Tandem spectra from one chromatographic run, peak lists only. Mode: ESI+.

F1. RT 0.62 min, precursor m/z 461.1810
117.0542:1 136.0616:100 137.0462:6 137.0639:6 138.0493:1 210.0783:10 211.0834:1 252.1081:18 253.1110:2

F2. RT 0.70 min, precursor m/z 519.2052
112.0502:2 117.0545:3 135.0300:1 136.0613:33 137.0641:2 152.0563:100 153.0586:6 252.1075:13 253.1103:2 268.1024:5 269.1059:1

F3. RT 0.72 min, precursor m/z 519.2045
117.0562:2 135.0288:1 136.0613:29 137.0643:2 152.0558:100 153.0588:5 244.1276:1 252.1071:12 253.1104:3 268.1028:4

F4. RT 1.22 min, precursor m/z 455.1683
137.0455:100 138.0479:5 144.0813:2 146.0612:2 152.0846:2 159.0273:2 159.0946:2 186.9687:1 188.0700:20 189.0686:2 201.0061:2 211.1370:2 227.1069:2 243.0430:2 248.0895:2 251.0764:11 285.0055:2 295.2000:2 296.0260:2 344.1941:1 359.0478:1 406.1593:1

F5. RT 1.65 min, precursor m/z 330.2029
70.0649:15 86.0983:9 98.9758:8 127.0899:5 136.0640:15 162.0791:5 166.1004:5 172.0674:4 173.0955:8 195.9366:5 211.1418:4 215.0803:10 217.1179:100 218.1186:5 225.9723:5 227.8907:4 230.1160:5 234.9194:4 252.1339:5 260.0063:4 271.9420:6 272.0716:4

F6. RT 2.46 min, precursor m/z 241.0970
98.9757:100 102.9708:5 110.0726:9 116.9870:8 120.0449:5 139.0133:3 140.0036:5 141.0757:5 155.0599:3 158.9965:9 162.0554:8 168.0689:6 176.9802:3 179.0617:20 180.0601:5 181.0767:4 194.0283:5 196.0632:4 200.0567:5 209.0717:50 210.0768:13 241.0938:3

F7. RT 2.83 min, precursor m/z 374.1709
86.0984:1 120.0808:2 149.0270:1 166.0528:2 182.0834:1 187.0866:11 200.0598:4 203.0820:5 209.0701:17 210.0764:8 211.0853:6 212.0918:2 213.0941:1 215.0807:100 216.0844:11 217.0873:1 231.0767:3 243.0763:17 244.0784:3 372.1317:3

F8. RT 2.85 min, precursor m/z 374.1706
84.0802:1 116.0703:1 120.0810:1 132.1007:2 159.0557:1 159.0917:2 166.0536:2 187.0860:10 188.0901:2 200.0571:6 201.0622:1 203.0805:6 209.0705:7 210.0768:9 211.0847:6 212.0922:2 215.0805:100 216.0835:14 231.0748:3 243.0759:16 244.0782:2 372.1340:3

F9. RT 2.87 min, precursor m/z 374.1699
120.0802:1 159.0534:1 159.0923:2 161.0716:1 187.0493:2 187.0854:9 188.0892:2 200.0569:5 203.0810:5 209.0713:1 210.0774:5 211.0851:5 212.0904:2 215.0804:100 216.0837:13 217.0856:1 231.0767:4 243.0755:16 244.0768:1 263.1388:2 372.1333:2

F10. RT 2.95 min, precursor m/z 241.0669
75.0295:4 95.0599:3 98.9755:100 116.9846:11 120.0448:4 125.0706:12 139.9998:7 144.0529:3 145.0744:5 148.0387:3 152.0380:3 158.9980:4 159.0909:7 160.0038:5 162.0540:12 167.0675:3 180.0679:4 183.0694:3 196.0775:4 200.0578:6 213.0672:3 223.0879:16

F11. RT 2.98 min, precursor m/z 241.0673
69.0357:4 95.0230:5 97.0422:5 98.9755:100 116.9858:7 125.0702:27 140.0003:10 154.0645:5 158.9955:5 159.0584:3 162.0546:14 180.0664:4 181.0705:4 193.0755:4 195.0947:9 200.0545:6 200.9817:4 209.0903:5 215.0839:3 221.0697:4 223.0883:8 238.0970:4

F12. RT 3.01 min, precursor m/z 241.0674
75.0279:4 84.0834:5 89.0425:4 97.0546:7 97.0755:4 98.9755:100 110.0720:4 116.9864:11 125.0710:35 128.0405:3 133.0752:4 140.0024:4 140.9540:3 158.0618:3 158.9935:3 159.0650:6 160.9889:3 162.0545:10 167.0732:4 223.0840:5 224.0675:5 225.0685:5

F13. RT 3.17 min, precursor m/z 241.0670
70.0676:6 84.0797:5 98.9756:100 99.0092:5 99.9806:6 126.0672:5 132.0816:5 140.0025:6 146.0608:5 158.9963:10 159.0640:15 160.0677:6 168.0640:6 169.0756:5 177.0065:6 181.0488:14 196.0661:5 198.0806:7 200.0566:6 208.0879:5 209.0704:6 215.0833:5

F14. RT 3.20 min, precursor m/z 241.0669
83.0092:3 97.0437:4 98.9755:100 115.0521:4 116.9853:9 120.0424:4 140.0022:8 145.0765:4 154.0886:6 159.0109:7 159.0653:9 168.0883:5 176.1157:3 181.0449:13 181.0807:5 196.0949:10 212.0908:4 221.0694:13 223.0468:5 223.0818:5 232.0709:3 241.0654:5

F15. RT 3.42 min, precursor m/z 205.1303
101.0215:5 102.0193:5 102.9692:5 104.9991:8 105.0386:7 109.0634:5 116.0485:5 118.0794:5 121.0455:5 121.0696:6 133.0771:5 144.0463:17 145.0089:20 145.0587:8 159.0679:32 161.0696:4 162.0539:14 169.9964:5 172.0749:100 178.1183:10 186.0915:17 187.0940:4

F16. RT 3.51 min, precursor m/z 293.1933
72.0824:43 96.9976:6 120.0446:6 132.9571:6 139.0440:16 154.0635:6 159.0685:7 171.0697:12 175.1138:13 182.1124:6 194.0848:100 195.0896:17 202.0881:9 202.1231:9 209.0721:14 212.0947:50 213.0959:23 223.0610:13 230.1066:13 239.1058:12 248.1095:10 256.1279:9

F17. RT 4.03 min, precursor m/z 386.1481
174.0551:4 178.1192:4 182.0833:5 197.0722:4 198.0815:6 205.1297:12 210.0787:62 211.0860:100 212.0925:16 213.0897:4 222.0736:4 223.0867:55 224.0909:18 227.0574:4 238.0727:7 239.0841:5 252.0884:5 255.0591:17 354.1187:21 356.0999:5 384.1354:9 386.1479:22

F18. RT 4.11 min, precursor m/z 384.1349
159.0545:3 197.0716:7 198.1855:7 209.0731:6 210.0793:4 211.0860:72 212.0916:9 222.0862:4 223.0863:100 224.0918:16 225.0986:3 237.0644:3 255.0272:3 286.1795:3 303.0816:4 315.1735:2 351.1006:3 352.1120:3 366.1245:18 367.1269:4 369.1118:3 384.1350:16

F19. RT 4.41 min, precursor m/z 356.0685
140.0682:6 179.0601:19 180.0641:5 181.0746:9 207.0544:100 208.0564:14 210.0794:7 211.0877:8 219.0220:48 220.0264:6 225.0649:14 226.0709:4 237.0333:30 237.0812:7 238.0365:5 244.0380:29 253.0438:36 255.0443:10 255.0889:15 262.0552:4 263.0144:6 273.1003:6

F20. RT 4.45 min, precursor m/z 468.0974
179.0598:1 207.0541:22 208.0577:4 219.0218:10 220.0268:2 225.0650:8 226.0678:1 237.0325:7 238.0378:1 244.0380:12 247.0462:100 248.0500:4 253.0441:17 255.0432:2 262.0521:1 263.0130:5 265.0598:1 281.0211:3 284.0925:3 299.0328:1 357.0928:2 402.0699:1

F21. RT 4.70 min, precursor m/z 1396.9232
337.2522:2 412.2838:28 413.2872:7 430.2942:47 431.2977:11 432.3003:2 448.3049:34 449.3082:9 450.3104:1 466.3149:100 467.3188:27 468.3210:4 931.6213:34 932.6247:19 933.6285:5 934.6299:1

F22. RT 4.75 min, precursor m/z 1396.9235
337.2518:3 338.2552:1 412.2847:33 413.2876:8 414.2910:2 430.2946:52 431.2983:14 432.3002:2 448.3047:38 449.3086:11 450.3104:2 466.3159:100 467.3191:27 468.3211:4 931.6249:26 932.6282:15 933.6303:4 934.6323:1

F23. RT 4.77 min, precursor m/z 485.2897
158.0809:12 159.1161:5 175.1110:7 189.1639:6 199.1483:10 209.1327:10 210.1353:8 211.1485:6 213.1617:12 227.1439:29 227.1799:8 241.1945:7 319.2426:16 337.2531:52 338.2560:23 412.2839:100 413.2815:30 414.2915:7 430.2943:18 431.3042:11 468.2450:11 470.2871:17

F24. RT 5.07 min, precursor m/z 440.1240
98.0601:3 124.0762:4 144.9924:7 157.0837:1 200.0326:1 207.0598:1 210.0782:3 211.0853:100 212.0906:21 214.0131:5 216.0310:2 228.0331:3 229.0383:13 230.0433:8 231.0343:2 233.0685:17 234.0737:5 237.1032:2 258.1511:4 295.1283:2 395.0961:2 417.1361:2

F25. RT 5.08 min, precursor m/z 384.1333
120.0446:2 162.0562:3 172.0765:4 174.0543:5 182.0590:2 188.0564:3 197.0688:9 209.0376:3 209.0697:10 211.0861:85 212.0925:26 223.0856:100 224.0930:31 225.1010:8 243.0675:3 272.1220:3 284.1080:2 305.1131:3 366.1231:18 367.1229:7 370.1132:3 384.1351:19

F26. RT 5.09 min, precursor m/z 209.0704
90.9053:8 110.0635:5 123.0149:11 127.9549:5 129.0527:7 153.0573:5 153.9564:4 154.0657:6 164.0938:5 166.1209:5 168.0680:100 169.0728:7 178.0315:6 180.0657:8 181.0749:74 182.0825:20 183.0912:68 188.0683:5 193.0717:6 196.0618:47 196.1086:6 209.0726:73

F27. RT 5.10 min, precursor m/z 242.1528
98.9759:79 99.9799:4 116.9851:12 140.0006:8 143.0628:4 145.0542:5 158.0588:6 158.9975:6 159.0675:60 160.0726:9 168.0800:15 172.0739:29 173.0821:4 183.0659:5 184.0750:100 185.0821:62 186.0877:15 187.0910:5 198.0905:16 199.0993:9 200.0597:6 242.1527:95

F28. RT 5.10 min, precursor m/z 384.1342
98.0812:5 120.0422:4 137.1023:5 174.0574:4 197.0701:13 204.0107:4 209.0733:5 211.0861:73 212.0920:14 213.0909:4 215.0740:4 219.1763:5 223.0858:100 224.0921:33 225.0959:7 240.0859:4 246.0094:5 284.1005:4 323.1024:5 351.1012:5 366.1244:23 384.1368:19

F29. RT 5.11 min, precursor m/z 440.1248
124.0768:4 144.9937:7 146.0573:3 148.0732:2 183.0914:2 211.0861:100 212.0888:16 213.0922:4 214.0106:3 217.1321:3 228.0297:6 229.0367:4 230.0457:10 233.0695:13 234.0732:6 252.1174:2 275.1811:2 276.1594:3 295.1336:3 296.0447:6 324.0482:2 324.1518:3

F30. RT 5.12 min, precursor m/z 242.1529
98.9756:56 116.9856:3 140.0020:4 158.0598:4 158.9960:5 159.0679:59 160.0739:8 168.0798:14 172.0763:12 173.0836:7 184.0756:68 185.0826:39 186.0896:18 187.0962:4 198.0909:9 199.0980:7 200.1052:4 210.0757:3 211.0960:4 215.0816:4 223.0883:4 242.1528:100

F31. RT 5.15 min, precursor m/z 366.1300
129.1025:5 141.1278:5 159.0330:5 159.0679:8 162.1277:5 171.0385:7 195.0909:8 198.0729:6 205.1544:5 221.0530:5 237.1157:5 245.1163:5 248.0257:8 281.1308:8 290.0995:5 313.0855:5 317.1853:6 324.1290:6 334.1024:6 335.1121:6 338.1089:6 366.1320:100

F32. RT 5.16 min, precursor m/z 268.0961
136.0597:21 152.0589:14 159.0640:18 168.0792:17 184.0748:100 185.0863:18 186.0583:14 188.0682:15 193.0761:20 194.0831:64 195.0909:53 196.0755:17 210.0800:21 211.0865:14 212.1069:24 222.0765:47 223.0854:22 237.0695:14 251.0788:18 254.0712:16 255.0750:85 268.0950:42

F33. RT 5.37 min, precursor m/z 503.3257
242.1529:10 243.1564:2 244.1687:100 245.1719:16 246.1757:1 260.1638:81 261.1669:13 262.1698:1

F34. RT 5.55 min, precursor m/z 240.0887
98.9759:64 116.9860:8 140.0049:4 158.9983:2 159.0668:4 167.0610:3 168.0795:5 172.0773:5 179.0601:4 180.0686:10 183.0573:3 184.0758:24 185.0826:11 186.0922:5 193.0748:21 194.0831:100 195.0870:20 196.0951:4 198.0895:3 207.0572:6 222.0773:5 226.0716:7

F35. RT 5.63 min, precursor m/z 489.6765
268.0958:29 269.0994:4 280.0632:4 298.0737:5 305.0796:17 314.0854:15 316.0840:2 319.0948:32 320.0989:3 324.0519:2 328.1006:30 329.1039:3 333.1110:100 334.1140:11 335.1091:2 342.0672:2 342.1159:67 343.1177:7 344.1143:2 370.0947:4 388.1067:2 489.6771:11

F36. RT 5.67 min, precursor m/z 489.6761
268.0951:33 269.0993:5 280.0636:5 298.0745:3 305.0800:15 314.0850:13 315.0872:2 316.0840:2 319.0956:33 320.0987:4 328.1006:29 329.1031:3 333.1108:100 334.1133:13 335.1099:2 336.1191:2 342.1160:74 343.1193:8 344.1130:2 370.0962:5 388.1080:2 489.6772:14

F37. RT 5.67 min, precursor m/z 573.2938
260.1632:14 261.1664:2 268.0953:100 269.0988:16 270.1012:1 314.1374:21 315.1407:4

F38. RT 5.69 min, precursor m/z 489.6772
268.0958:28 269.0991:4 280.0637:4 298.0752:4 305.0803:15 314.0857:16 315.0906:2 316.0837:2 319.0958:33 320.1008:4 324.0542:3 328.1014:31 329.1043:2 333.1115:100 334.1143:9 335.1089:2 342.0637:2 342.1166:71 343.1197:9 370.0960:5 388.1068:2 489.6774:12

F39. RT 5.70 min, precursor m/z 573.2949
260.1635:14 261.1667:2 268.0958:100 269.0991:15 270.1020:2 314.1378:19 315.1409:3

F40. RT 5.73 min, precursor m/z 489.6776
197.0738:18 210.0786:13 211.0849:11 268.0970:40 269.0969:11 280.0607:10 298.0757:11 305.0780:15 314.0876:25 316.0856:21 319.0954:47 320.1025:14 328.1042:35 333.1099:100 334.1170:20 335.1085:12 336.1224:15 342.1148:83 370.0995:17 385.2325:10 412.1088:18 489.6823:27

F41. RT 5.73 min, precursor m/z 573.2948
258.0807:2 258.1834:3 260.1637:18 261.1674:5 266.0792:3 268.0960:100 269.0996:16 270.1017:1 286.1056:1 314.1378:21 315.1425:3

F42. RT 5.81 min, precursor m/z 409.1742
95.0919:3 120.0495:4 125.1409:5 143.0870:3 145.0730:3 146.0301:3 150.0565:3 198.0721:3 203.0782:4 209.0689:5 212.1006:5 249.1054:3 260.1627:12 261.1704:7 287.1036:3 289.1181:3 298.0768:9 342.1898:3 349.1458:4 367.2020:9 384.0683:5 409.1738:100

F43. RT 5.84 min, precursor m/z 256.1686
146.0595:6 158.0611:2 159.0674:100 160.0737:8 168.0802:6 172.0749:40 173.0822:9 174.0546:5 175.0615:14 184.0749:47 185.0820:37 186.0540:41 186.0893:10 188.0702:4 198.0909:3 200.0697:2 202.0847:4 209.0698:10 210.0756:2 223.0854:6 224.0927:3 256.1686:86

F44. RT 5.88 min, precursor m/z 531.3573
95.0497:1 108.0912:1 118.0867:2 119.0859:21 120.0889:3 129.0546:1 133.0636:2 159.0666:1 256.1694:17 257.1730:6 258.1509:2 258.1848:66 259.1889:16 260.1643:3 263.1289:4 274.1794:100 275.1846:17 276.1878:2 278.1494:1 489.1589:2

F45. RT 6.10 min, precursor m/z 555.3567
268.1684:5 269.1721:1 270.1839:63 271.1871:13 272.1899:1 286.1789:100 287.1825:19 288.1853:2

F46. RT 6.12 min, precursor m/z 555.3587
159.0689:1 268.1689:7 270.1847:71 271.1883:17 286.1796:100 287.1836:16 288.1892:3 292.1649:1

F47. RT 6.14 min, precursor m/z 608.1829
260.1658:16 303.0347:8 321.0289:7 337.1064:7 349.0249:100 350.0289:18 367.0362:33 403.1630:16 421.1667:9 437.1470:8 438.1281:10 491.1595:22 492.1638:6 503.1786:15 504.1944:10 505.1900:9 507.1338:12 508.1392:11 562.1779:10 563.1811:7 574.1998:7 608.1843:90

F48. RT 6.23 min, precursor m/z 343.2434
105.0330:34 155.1415:6 156.1447:4 186.2215:11 193.0737:4 194.0825:40 195.0867:7 198.0803:4 211.0887:5 212.0915:10 213.0977:4 222.0781:36 240.0875:26 240.2320:4 264.0885:11 277.0962:12 284.0948:6 298.1086:62 299.1141:26 327.1107:21 330.1054:4 343.2442:100

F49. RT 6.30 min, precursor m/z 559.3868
270.1836:71 271.1867:16 272.1991:94 273.2022:17 274.2057:2 288.1942:100 289.1974:20 290.2010:2

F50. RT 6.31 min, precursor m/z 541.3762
270.1834:100 271.1870:19 272.1991:99 273.2026:15

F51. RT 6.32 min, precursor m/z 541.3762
270.1834:94 271.1868:20 272.1989:100 273.2025:16

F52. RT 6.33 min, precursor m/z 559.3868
270.1832:66 271.1865:15 272.1988:84 273.2023:16 274.2049:1 288.1938:100 289.1973:20 290.2008:2 292.1649:9 294.1812:2

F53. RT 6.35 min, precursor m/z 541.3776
270.1839:100 271.1877:22 272.1996:59 273.2033:9

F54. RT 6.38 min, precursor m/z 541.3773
270.1840:100 271.1875:25 272.1999:43 273.2035:7

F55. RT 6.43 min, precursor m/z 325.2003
111.0437:11 115.0393:3 120.0449:6 128.0529:10 135.0446:3 144.0473:3 146.0272:22 153.0543:20 163.1120:6 172.0422:29 180.0465:8 181.0508:6 181.1203:6 190.0313:35 191.0331:5 191.1073:15 192.1120:3 209.1164:100 210.1201:10 219.1012:8 237.1118:32 238.1107:4

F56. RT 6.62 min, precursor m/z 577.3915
97.0646:1 129.0808:1 222.0752:1 240.0891:1 261.1722:1 284.2006:1 286.2188:1 288.1937:13 289.1976:3 290.2023:1 292.1673:1 296.2014:2 298.2185:2 314.2115:6 315.2150:1 316.2173:1 320.1994:1 340.1049:1 459.2546:1 490.3142:1 577.3911:100

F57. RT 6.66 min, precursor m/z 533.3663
84.0858:3 85.0295:2 117.0584:2 130.0500:2 180.1817:2 210.0795:2 211.0879:4 223.0904:3 228.1405:2 232.0571:2 236.0919:5 243.1547:2 265.1417:2 271.1765:2 313.2334:3 324.0800:8 325.0869:2 456.1303:2 489.1562:27 490.1597:10 491.1625:2 533.3656:100

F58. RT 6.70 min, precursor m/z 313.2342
132.0450:14 158.0598:34 159.0672:99 160.0744:33 162.0536:19 172.0747:64 173.0804:13 174.0548:14 175.0614:32 183.0665:14 184.0735:23 186.0896:11 188.0690:30 196.0743:24 198.0901:32 202.0852:12 210.0923:13 212.1062:19 216.1018:16 268.0970:52 296.2006:21 313.2347:100

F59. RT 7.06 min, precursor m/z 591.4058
124.0848:1 197.0721:2 210.0756:2 211.0872:12 212.0862:2 219.0586:1 232.0639:6 233.1065:1 236.0937:2 258.1460:2 260.1643:5 261.1623:1 278.2421:1 288.2002:2 304.1855:1 313.1833:1 316.2286:2 326.3713:2 328.2292:1 407.2278:2 444.2380:1 591.4070:100

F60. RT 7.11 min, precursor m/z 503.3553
159.0656:3 172.0747:8 188.0699:2 191.0573:4 242.1539:20 243.1576:3 244.1715:6 258.1495:4 260.1642:5 261.1674:2 301.0979:3 302.0980:4 329.1328:2 385.1897:8 386.1933:2 410.3082:3 483.2997:50 484.3045:29 485.3068:10 486.3084:2 501.3130:9 503.3551:100

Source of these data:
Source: Pseudomonas aeruginosa
MS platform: impact
Time: 72 h
Medium: SCFM3 artificial sputum medium
Setting: static 24-well plate, 37 C
Strain: PAO1
Porcine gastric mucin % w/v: 0.5
Dataset: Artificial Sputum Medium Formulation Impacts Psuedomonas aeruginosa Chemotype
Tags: artificial sputum medium, ASM, Biofilm
Accession: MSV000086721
